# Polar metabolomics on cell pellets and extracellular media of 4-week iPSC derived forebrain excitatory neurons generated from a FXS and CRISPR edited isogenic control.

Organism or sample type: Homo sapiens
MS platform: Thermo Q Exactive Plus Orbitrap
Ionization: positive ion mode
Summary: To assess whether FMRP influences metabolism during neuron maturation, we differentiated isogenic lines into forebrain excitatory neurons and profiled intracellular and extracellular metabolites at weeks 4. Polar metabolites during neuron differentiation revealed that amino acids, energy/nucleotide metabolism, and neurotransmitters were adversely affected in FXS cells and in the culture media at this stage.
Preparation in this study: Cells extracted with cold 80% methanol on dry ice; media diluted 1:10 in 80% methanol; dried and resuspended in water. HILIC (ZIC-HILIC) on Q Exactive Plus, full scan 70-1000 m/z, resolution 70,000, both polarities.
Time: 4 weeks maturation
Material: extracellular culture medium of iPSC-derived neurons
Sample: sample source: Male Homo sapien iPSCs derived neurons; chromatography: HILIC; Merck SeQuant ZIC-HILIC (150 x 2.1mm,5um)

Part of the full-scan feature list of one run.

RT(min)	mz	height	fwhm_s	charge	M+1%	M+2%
0.07	97.076	2.3e6	7	-	-	-
0.07	110.072	1.1e6	7	-	-	-
0.17	140.082	1.0e6	13	-	-	-
0.24	98.072	3.1e6	20	-	-	-
0.36	116.071	1.9e6	9	-	-	-
0.38	104.107	1.0e6	77	-	-	-
0.41	110.072	1.6e6	20	-	-	-
0.43	98.072	3.5e6	11	-	-	-
0.45	88.076	4.3e6	9	-	-	-
0.45	131.118	3.1e6	27	-	-	-
0.45	116.071	1.9e6	7	-	-	-
0.45	127.087	1.5e6	30	-	-	-
0.45	118.087	8.8e5	9	-	-	-
0.50	99.056	1.1e6	40	-	-	-
0.65	97.076	3.5e6	39	-	-	-
0.65	171.149	3.0e6	40	-	-	-
0.65	101.071	1.0e6	40	-	-	-
0.65	136.087	9.9e5	36	-	-	-
0.72	131.118	3.6e6	13	-	-	-
0.74	114.092	1.1e6	64	-	-	-
0.86	113.071	9.1e5	21	-	-	-
0.88	98.072	3.8e6	42	-	-	-
0.88	110.072	1.9e6	40	-	-	-
0.88	136.087	1.1e6	20	-	-	-
0.93	73.077	3.5e6	62	-	-	-
1.10	237.196	9.1e5	64	-	-	-
1.17	127.087	1.8e6	66	-	-	-
1.17	111.092	1.2e6	123	-	-	-
1.17	136.087	1.1e6	16	-	-	-
1.19	114.092	9.7e5	7	-	-	-
1.24	101.071	1.2e6	43	-	-	-
1.24	99.056	1.1e6	63	-	-	-
1.29	131.118	4.1e6	66	1	6	-
1.29	116.071	2.2e6	69	-	-	-
1.34	98.072	3.8e6	13	-	-	-
1.34	125.071	9.2e5	100	-	-	-
1.36	136.087	1.1e6	6	-	-	-
1.38	110.072	2.0e6	14	-	-	-
1.48	98.072	3.4e6	14	-	-	-
1.48	110.072	1.7e6	7	-	-	-
1.50	88.076	4.1e6	29	-	-	-
1.50	114.092	1.1e6	33	-	-	-
1.50	118.087	1.1e6	97	-	-	-
1.53	171.149	3.0e6	24	-	-	-
1.60	88.076	4.0e6	11	-	-	-
1.60	110.072	1.8e6	6	-	-	-
1.74	116.071	2.0e6	10	-	-	-
1.77	73.077	5.3e6	49	1	4	-
1.77	97.076	4.8e6	77	-	-	-
1.77	98.072	3.9e6	11	-	-	-
1.77	124.087	2.2e6	112	-	-	-
1.77	110.072	2.0e6	26	-	-	-
1.77	127.087	1.7e6	27	-	-	-
1.84	88.076	4.1e6	21	-	-	-
1.84	116.144	1.9e6	36	1	8	-
1.84	140.082	1.3e6	117	-	-	-
1.86	122.072	2.1e6	120	-	-	-
1.86	114.092	1.1e6	16	-	-	-
1.89	131.118	3.3e6	6	-	-	-
1.89	130.159	2.2e6	13	-	-	-
1.93	776.232	2.6e6	11	1	70	57
1.93	924.270	1.4e6	11	1	84	78
1.96	702.214	2.9e6	11	1	64	51
1.96	628.195	2.8e6	10	1	55	41
1.96	850.251	2.0e6	11	1	83	68
1.96	371.101	1.9e6	10	1	27	18
1.96	554.176	1.8e6	10	1	47	34
1.96	445.120	8.7e5	10	1	37	22
1.96	223.064	8.6e5	10	-	-	-
2.00	536.165	5.9e6	14	1	46	29
2.00	393.286	4.8e6	8	1	19	2
2.00	610.184	4.7e6	25	1	53	36
2.03	432.238	6.9e6	6	1	27	-
2.03	684.203	2.6e6	31	1	60	38
2.03	376.259	2.3e6	8	1	23	-
2.03	74.061	1.2e6	133	-	-	-
2.03	758.222	9.5e5	40	-	-	-
2.05	387.180	3.3e7	10	1	23	3
2.05	404.207	1.8e7	8	1	25	4
2.05	105.070	3.7e6	8	1	11	-
2.05	267.123	2.1e6	8	1	14	-
2.05	121.065	1.5e6	10	-	-	-
2.07	97.029	2.8e6	4	1	8	-
2.12	136.062	4.8e7	11	1	6	-
2.12	939.279	4.3e7	10	1	40	12
2.12	265.047	3.5e7	11	1	10	2
2.12	98.985	5.0e6	7	-	-	-
2.12	140.011	3.4e6	11	-	-	-
2.12	176.995	2.6e6	10	-	-	-
2.12	104.364	1.9e6	10	-	-	-
2.12	117.535	1.7e6	10	-	-	-
2.12	856.317	9.4e5	10	1	49	-
2.12	71.048	9.1e5	6	-	-	-
2.15	470.144	7.9e8	11	1	20	3
2.15	206.104	1.0e8	13	1	9	-
2.15	207.101	2.0e6	11	1	12	-
2.15	119.035	1.2e6	11	-	-	-
2.15	71.048	9.3e5	11	-	-	-
2.15	160.062	8.8e5	10	-	-	-
2.17	240.180	1.8e6	10	-	-	-
2.19	492.125	2.4e6	21	-	-	-
2.22	408.188	7.6e6	11	1	18	-
2.24	961.261	1.4e6	20	1	43	13
2.24	140.082	1.1e6	6	-	-	-
2.33	226.180	1.4e6	7	1	16	-
2.36	125.082	1.1e6	136	-	-	-
2.38	309.148	9.8e6	9	1	12	4
2.40	338.146	1.0e7	9	1	15	2
2.40	156.138	1.6e6	11	1	9	-
2.40	708.242	1.2e6	6	1	36	-
2.45	124.087	1.6e6	18	-	-	-
2.45	275.139	1.4e6	6	1	16	-
2.48	488.154	1.0e7	9	1	20	4
2.48	302.196	7.9e6	6	1	16	-
2.48	98.072	3.9e6	23	-	-	-
2.48	203.091	3.6e6	7	1	10	-
2.48	114.092	3.0e6	6	-	-	-
2.48	116.071	2.2e6	13	1	7	-
2.48	130.159	1.9e6	17	-	-	-
2.48	140.082	1.5e6	14	-	-	-
2.48	239.149	1.4e6	7	-	-	-
2.48	339.130	1.1e6	6	-	-	-
2.48	192.160	1.0e6	7	-	-	-
2.48	137.082	8.9e5	27	-	-	-
2.50	88.076	3.9e6	18	-	-	-
2.50	282.114	3.4e6	9	2	26	-
2.50	111.092	1.3e6	16	-	-	-
2.50	72.081	1.1e6	23	-	-	-
2.52	171.113	3.1e6	149	-	-	-
2.55	114.092	3.3e6	4	-	-	-
2.55	122.072	2.1e6	40	-	-	-
2.55	130.159	2.1e6	26	1	13	-
2.55	127.087	1.7e6	6	-	-	-
2.55	136.087	1.2e6	71	-	-	-
2.55	195.123	1.1e6	14	1	9	-
2.57	222.116	4.3e6	61	1	11	-
2.57	422.083	1.9e6	51	1	18	-
2.57	140.082	1.4e6	11	-	-	-
2.57	100.112	1.2e6	9	-	-	-
2.57	400.080	9.7e5	20	-	-	-
2.57	90.092	9.7e5	87	-	-	-
2.57	821.178	8.8e5	45	1	33	-
2.59	799.196	1.5e6	38	1	35	-
2.59	101.071	1.4e6	57	1	6	-
2.59	125.071	9.5e5	38	-	-	-
2.62	400.101	1.3e8	41	1	15	2
2.62	97.076	4.3e6	27	-	-	-
2.62	111.092	1.8e6	13	-	-	-
2.62	267.145	1.2e6	23	1	14	-
2.64	114.092	3.0e6	13	1	8	-
2.69	160.076	1.2e6	14	1	13	-
2.74	206.104	2.8e7	28	1	10	-
2.74	88.076	4.4e6	10	1	7	-
2.74	72.081	1.1e6	18	-	-	-
2.76	338.146	2.7e7	26	1	15	2
2.76	116.071	2.1e6	21	-	-	-
2.78	111.092	1.5e6	6	-	-	-
2.81	97.076	3.5e6	7	-	-	-
2.88	140.082	1.5e6	20	-	-	-
2.90	178.123	2.4e6	48	-	-	-
2.90	206.139	1.1e6	20	-	-	-
2.92	111.092	1.8e6	7	1	10	-
2.92	100.112	1.2e6	34	-	-	-
2.95	98.072	3.7e6	13	-	-	-
2.95	124.087	1.9e6	27	-	-	-
2.95	126.078	9.5e5	18	-	-	-
2.97	116.071	2.1e6	10	-	-	-
3.00	224.114	8.2e7	18	1	10	-
3.00	154.072	8.4e6	18	1	7	-
3.00	225.111	1.5e6	18	-	-	-
3.00	114.092	1.1e6	111	-	-	-
3.02	72.081	1.2e6	23	-	-	-
3.09	113.071	1.0e6	60	-	-	-
3.11	355.063	2.3e6	13	1	17	5
3.11	110.072	1.7e6	7	1	10	-
3.11	208.154	1.1e6	21	1	12	-
3.14	186.113	5.7e6	122	1	10	-
3.14	202.180	5.0e6	18	1	11	-
3.14	79.022	3.9e6	16	-	-	-
3.18	73.077	5.8e6	84	-	-	-
3.18	172.097	1.9e6	23	-	-	-
3.18	127.087	1.6e6	13	-	-	-
3.23	123.056	3.8e7	14	1	6	-
3.23	88.076	4.4e6	41	-	-	-
3.26	315.112	9.7e5	21	-	-	-
3.28	167.093	6.0e6	9	1	9	-
3.28	116.071	2.0e6	34	-	-	-
3.28	130.159	1.8e6	16	-	-	-
3.35	136.087	1.3e6	53	-	-	-
3.35	125.071	1.0e6	57	-	-	-
3.37	98.072	4.0e6	37	-	-	-
3.37	124.087	2.1e6	26	-	-	-
3.37	83.061	2.1e6	225	-	-	-
3.37	111.092	1.9e6	30	-	-	-
3.37	140.082	1.5e6	20	-	-	-
3.37	101.071	1.3e6	33	-	-	-
3.40	100.113	1.3e6	36	-	-	-
3.45	110.072	2.2e6	21	-	-	-
3.47	246.170	2.6e6	24	1	14	-
3.52	170.081	2.9e6	4	-	-	-
